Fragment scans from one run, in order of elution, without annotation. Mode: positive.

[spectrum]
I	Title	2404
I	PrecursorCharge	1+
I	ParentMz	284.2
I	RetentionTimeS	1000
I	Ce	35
240.1, 96
239.2, 999

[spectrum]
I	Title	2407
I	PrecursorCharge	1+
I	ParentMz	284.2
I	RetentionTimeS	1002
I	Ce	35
240.2, 102
239.1, 999

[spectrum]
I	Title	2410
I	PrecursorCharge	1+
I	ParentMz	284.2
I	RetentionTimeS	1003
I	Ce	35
240.2, 88
239.1, 999

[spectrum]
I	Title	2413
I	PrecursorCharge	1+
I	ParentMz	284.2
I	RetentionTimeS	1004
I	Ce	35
240.2, 99
239.1, 999

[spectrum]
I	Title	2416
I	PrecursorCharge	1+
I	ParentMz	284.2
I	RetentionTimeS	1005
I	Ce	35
240.2, 81
239.1, 999

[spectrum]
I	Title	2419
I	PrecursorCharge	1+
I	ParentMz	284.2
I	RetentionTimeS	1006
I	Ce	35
240.2, 78
239.1, 999

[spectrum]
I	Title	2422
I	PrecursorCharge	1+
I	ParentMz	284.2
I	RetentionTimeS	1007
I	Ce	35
240.1, 83
239.1, 999

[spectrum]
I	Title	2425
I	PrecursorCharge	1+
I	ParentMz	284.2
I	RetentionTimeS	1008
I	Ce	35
240.2, 65
239.2, 999

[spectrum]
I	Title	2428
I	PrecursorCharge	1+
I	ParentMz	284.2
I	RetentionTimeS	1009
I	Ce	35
240.2, 97
239.1, 999

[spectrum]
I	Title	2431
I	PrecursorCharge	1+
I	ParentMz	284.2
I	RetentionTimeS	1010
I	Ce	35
240.2, 86
239.1, 999

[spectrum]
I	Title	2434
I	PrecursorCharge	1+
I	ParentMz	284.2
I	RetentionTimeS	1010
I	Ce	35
240.1, 100
239.2, 999

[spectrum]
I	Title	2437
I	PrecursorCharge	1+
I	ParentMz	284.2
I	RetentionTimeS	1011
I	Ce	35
240.1, 86
239.1, 999

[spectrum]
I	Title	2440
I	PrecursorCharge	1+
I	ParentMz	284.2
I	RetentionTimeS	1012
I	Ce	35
240.1, 87
239.1, 999

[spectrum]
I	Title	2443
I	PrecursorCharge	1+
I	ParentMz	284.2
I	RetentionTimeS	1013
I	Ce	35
240.2, 91
239.2, 999

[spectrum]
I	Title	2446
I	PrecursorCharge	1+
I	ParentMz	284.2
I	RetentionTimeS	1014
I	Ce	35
240.1, 86
239.1, 999

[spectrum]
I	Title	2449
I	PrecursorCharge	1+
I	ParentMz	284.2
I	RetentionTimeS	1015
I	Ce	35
240.2, 98
239.1, 999

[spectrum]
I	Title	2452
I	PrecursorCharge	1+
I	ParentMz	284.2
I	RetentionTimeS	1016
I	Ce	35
240.1, 112
239.2, 999

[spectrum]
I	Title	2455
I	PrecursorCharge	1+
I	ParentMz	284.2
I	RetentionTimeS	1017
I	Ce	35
240.2, 91
239.1, 999

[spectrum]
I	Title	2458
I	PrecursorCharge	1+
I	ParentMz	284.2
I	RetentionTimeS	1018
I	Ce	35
240.2, 84
239.1, 999

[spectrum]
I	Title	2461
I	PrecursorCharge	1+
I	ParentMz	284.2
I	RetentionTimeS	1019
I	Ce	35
240.1, 77
239.1, 999

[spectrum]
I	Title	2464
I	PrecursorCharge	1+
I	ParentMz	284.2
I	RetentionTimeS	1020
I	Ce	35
240.2, 87
239.2, 999

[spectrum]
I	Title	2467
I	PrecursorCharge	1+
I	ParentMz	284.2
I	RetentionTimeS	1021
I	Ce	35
240.1, 90
239.1, 999

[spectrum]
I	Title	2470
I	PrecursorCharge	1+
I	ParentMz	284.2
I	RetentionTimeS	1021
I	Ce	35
240.2, 89
239.2, 999

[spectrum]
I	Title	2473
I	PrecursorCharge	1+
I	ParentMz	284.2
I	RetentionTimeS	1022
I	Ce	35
240.1, 92
239.1, 999

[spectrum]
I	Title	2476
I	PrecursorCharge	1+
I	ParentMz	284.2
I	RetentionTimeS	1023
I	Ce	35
240.2, 113
239.1, 999

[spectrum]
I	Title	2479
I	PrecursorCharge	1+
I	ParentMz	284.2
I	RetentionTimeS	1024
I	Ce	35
240.1, 85
239.1, 999

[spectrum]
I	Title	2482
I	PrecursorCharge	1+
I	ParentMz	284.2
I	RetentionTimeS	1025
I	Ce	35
240.2, 79
239.1, 999

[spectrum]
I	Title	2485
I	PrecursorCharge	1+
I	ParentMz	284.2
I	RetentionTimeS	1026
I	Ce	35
240.1, 90
239.1, 999

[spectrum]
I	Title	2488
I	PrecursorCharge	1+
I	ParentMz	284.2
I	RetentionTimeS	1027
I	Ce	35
240.2, 87
239.1, 999

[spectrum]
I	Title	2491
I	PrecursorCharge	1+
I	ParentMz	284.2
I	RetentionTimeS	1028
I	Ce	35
240.2, 69
239.1, 999

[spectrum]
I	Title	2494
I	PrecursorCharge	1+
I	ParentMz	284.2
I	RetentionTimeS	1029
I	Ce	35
240.1, 91
239.1, 999

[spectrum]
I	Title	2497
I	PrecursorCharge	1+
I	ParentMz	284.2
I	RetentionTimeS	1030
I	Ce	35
240.2, 67
239.2, 999

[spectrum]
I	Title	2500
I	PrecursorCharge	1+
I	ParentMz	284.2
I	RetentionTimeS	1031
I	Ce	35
240.2, 88
239.1, 999

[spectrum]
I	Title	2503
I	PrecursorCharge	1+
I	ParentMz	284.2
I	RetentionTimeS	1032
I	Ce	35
240.2, 75
239.2, 999

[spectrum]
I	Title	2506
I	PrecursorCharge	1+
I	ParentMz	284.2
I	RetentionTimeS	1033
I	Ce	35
240.3, 82
239.1, 999

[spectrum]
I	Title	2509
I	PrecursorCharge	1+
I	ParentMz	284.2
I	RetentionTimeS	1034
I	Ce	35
240.2, 75
239.2, 999

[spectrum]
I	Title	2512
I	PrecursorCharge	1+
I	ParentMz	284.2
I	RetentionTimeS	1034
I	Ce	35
240.1, 66
239.2, 999

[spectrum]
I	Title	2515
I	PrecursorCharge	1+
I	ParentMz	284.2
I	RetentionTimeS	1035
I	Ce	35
240.1, 88
239.1, 999

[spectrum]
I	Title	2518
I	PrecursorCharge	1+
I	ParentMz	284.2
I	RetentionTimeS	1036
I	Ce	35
240.2, 87
239.1, 999

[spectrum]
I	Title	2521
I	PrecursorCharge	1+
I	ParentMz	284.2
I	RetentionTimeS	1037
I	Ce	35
240.2, 73
239.1, 999

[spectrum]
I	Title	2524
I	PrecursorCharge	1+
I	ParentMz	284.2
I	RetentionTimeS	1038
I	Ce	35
240.1, 77
239.1, 999

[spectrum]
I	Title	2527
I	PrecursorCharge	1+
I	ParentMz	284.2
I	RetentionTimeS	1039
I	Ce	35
240.2, 75
239.1, 999

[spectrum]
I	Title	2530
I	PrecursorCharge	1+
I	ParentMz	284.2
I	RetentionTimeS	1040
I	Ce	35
240.3, 91
239.1, 999

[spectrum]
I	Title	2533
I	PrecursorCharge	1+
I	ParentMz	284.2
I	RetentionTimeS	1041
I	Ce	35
240.2, 72
239.2, 999

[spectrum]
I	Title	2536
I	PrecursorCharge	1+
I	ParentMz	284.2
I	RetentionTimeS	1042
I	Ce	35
240.2, 70
239.1, 999

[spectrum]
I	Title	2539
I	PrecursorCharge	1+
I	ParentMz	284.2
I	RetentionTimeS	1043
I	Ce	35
240.1, 85
239.1, 999

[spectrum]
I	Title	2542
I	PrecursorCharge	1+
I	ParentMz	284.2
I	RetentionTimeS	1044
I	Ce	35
267.1, 20
240.1, 85
239.1, 999

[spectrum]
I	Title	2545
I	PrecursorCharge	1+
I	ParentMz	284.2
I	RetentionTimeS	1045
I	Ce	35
267.1, 24
240.2, 73
239.2, 999

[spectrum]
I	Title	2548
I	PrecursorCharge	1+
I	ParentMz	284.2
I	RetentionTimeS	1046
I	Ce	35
267.1, 36
240.2, 82
239.2, 999

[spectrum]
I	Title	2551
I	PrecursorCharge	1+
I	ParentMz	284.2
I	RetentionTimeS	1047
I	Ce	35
267.0, 42
240.2, 81
239.1, 999

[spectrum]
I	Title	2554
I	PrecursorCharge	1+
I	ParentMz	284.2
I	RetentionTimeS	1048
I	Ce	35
267.1, 65
240.1, 73
239.1, 999

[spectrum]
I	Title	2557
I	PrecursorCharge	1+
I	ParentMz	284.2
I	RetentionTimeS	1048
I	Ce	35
267.0, 74
240.2, 81
239.2, 999

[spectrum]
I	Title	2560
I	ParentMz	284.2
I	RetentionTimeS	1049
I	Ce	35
267.0, 93
240.2, 71
239.1, 999

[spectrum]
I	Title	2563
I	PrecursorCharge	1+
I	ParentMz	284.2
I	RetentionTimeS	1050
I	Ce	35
267.0, 98
240.2, 81
239.1, 999

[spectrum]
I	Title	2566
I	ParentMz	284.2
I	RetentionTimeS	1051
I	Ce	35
267.0, 124
240.2, 82
239.2, 999

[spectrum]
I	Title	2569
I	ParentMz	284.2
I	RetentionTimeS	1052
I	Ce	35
267.0, 130
240.1, 81
239.1, 999

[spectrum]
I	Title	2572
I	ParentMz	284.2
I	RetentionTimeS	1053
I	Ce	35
267.0, 122
240.2, 90
239.2, 999

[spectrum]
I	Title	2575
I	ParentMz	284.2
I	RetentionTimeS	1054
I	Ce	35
267.0, 132
240.1, 90
239.1, 999

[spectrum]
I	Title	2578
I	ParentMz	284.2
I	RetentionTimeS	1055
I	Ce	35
267.0, 131
240.2, 88
239.1, 999

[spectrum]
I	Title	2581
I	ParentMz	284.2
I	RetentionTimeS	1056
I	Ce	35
267.0, 145
240.1, 82
239.1, 999

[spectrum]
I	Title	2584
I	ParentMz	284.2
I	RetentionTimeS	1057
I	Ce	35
267.0, 136
240.2, 80
239.1, 999

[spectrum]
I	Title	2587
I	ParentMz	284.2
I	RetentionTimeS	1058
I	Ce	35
267.0, 115
240.2, 69
239.2, 999

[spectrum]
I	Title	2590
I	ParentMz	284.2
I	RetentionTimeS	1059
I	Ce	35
267.0, 113
240.2, 86
239.1, 999

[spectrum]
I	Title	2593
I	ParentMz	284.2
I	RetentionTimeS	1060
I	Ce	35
267.0, 104
240.2, 81
239.1, 999

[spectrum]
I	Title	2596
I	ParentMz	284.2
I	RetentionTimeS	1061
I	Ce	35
267.0, 90
240.2, 83
239.1, 999

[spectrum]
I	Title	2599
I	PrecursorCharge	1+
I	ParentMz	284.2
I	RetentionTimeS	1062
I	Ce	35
267.1, 84
240.2, 105
239.1, 999

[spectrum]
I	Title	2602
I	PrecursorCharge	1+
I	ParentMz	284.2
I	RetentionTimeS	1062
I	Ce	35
267.0, 71
240.2, 78
239.1, 999

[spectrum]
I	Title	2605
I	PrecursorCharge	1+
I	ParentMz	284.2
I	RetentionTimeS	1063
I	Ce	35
267.0, 50
240.2, 71
239.1, 999

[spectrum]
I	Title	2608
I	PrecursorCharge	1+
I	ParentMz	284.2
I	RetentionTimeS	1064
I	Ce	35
267.0, 48
240.2, 70
239.1, 999

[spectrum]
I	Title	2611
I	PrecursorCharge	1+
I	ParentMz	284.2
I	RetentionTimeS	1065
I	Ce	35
267.0, 46
240.2, 88
239.2, 999

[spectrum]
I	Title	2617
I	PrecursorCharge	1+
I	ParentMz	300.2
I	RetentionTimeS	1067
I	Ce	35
284.2, 56
283.2, 999

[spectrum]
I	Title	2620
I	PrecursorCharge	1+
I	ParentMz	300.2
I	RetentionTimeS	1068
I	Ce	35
284.2, 62
283.1, 999

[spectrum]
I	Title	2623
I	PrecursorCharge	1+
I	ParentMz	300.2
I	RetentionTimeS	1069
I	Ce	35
284.3, 66
283.2, 999

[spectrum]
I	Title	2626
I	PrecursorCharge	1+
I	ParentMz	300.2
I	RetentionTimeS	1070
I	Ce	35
284.2, 63
283.2, 999

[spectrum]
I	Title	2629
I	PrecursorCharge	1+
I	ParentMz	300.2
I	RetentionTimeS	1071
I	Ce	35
284.3, 85
283.2, 999

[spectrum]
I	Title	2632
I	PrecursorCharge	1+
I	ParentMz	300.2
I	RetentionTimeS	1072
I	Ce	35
284.2, 45
283.2, 999

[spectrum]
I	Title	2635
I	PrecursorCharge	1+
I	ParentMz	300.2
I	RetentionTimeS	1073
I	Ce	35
284.2, 81
283.1, 999

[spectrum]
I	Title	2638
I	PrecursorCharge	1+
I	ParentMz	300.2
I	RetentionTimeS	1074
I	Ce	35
284.2, 91
283.2, 999

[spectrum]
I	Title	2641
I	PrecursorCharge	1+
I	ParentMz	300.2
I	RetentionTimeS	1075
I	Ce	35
284.3, 55
283.2, 999

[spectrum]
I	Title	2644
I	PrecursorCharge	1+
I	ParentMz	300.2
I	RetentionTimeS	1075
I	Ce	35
284.1, 63
283.1, 999

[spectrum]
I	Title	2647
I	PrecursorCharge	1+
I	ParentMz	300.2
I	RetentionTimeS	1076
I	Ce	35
284.3, 74
283.1, 999

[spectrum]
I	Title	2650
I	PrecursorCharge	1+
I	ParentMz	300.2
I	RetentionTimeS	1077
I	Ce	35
284.2, 66
283.2, 999

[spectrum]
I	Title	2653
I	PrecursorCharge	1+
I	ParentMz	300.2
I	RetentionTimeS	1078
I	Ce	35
284.3, 81
283.2, 999

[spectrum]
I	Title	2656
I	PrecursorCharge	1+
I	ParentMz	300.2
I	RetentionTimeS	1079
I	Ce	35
284.3, 91
283.2, 999

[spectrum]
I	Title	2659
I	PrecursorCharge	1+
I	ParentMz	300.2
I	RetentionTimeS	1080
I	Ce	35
284.3, 79
283.2, 999

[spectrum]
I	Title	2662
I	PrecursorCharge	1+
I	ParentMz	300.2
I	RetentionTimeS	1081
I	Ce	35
284.2, 83
283.1, 999

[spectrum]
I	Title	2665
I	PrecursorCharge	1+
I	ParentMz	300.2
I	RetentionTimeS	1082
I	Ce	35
284.3, 58
283.2, 999

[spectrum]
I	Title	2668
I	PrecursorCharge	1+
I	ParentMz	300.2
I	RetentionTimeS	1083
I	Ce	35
284.2, 73
283.2, 999

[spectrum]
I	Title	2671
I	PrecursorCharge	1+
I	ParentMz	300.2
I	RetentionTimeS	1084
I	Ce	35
284.2, 77
283.2, 999

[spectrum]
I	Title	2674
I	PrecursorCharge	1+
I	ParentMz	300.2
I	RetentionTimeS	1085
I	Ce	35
284.2, 59
283.2, 999

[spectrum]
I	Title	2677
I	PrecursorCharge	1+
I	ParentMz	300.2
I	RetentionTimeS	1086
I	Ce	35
284.1, 80
283.1, 999

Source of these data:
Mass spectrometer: LTQ-FT (Thermo Fisher Scientific)
Sample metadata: blank injection
Study: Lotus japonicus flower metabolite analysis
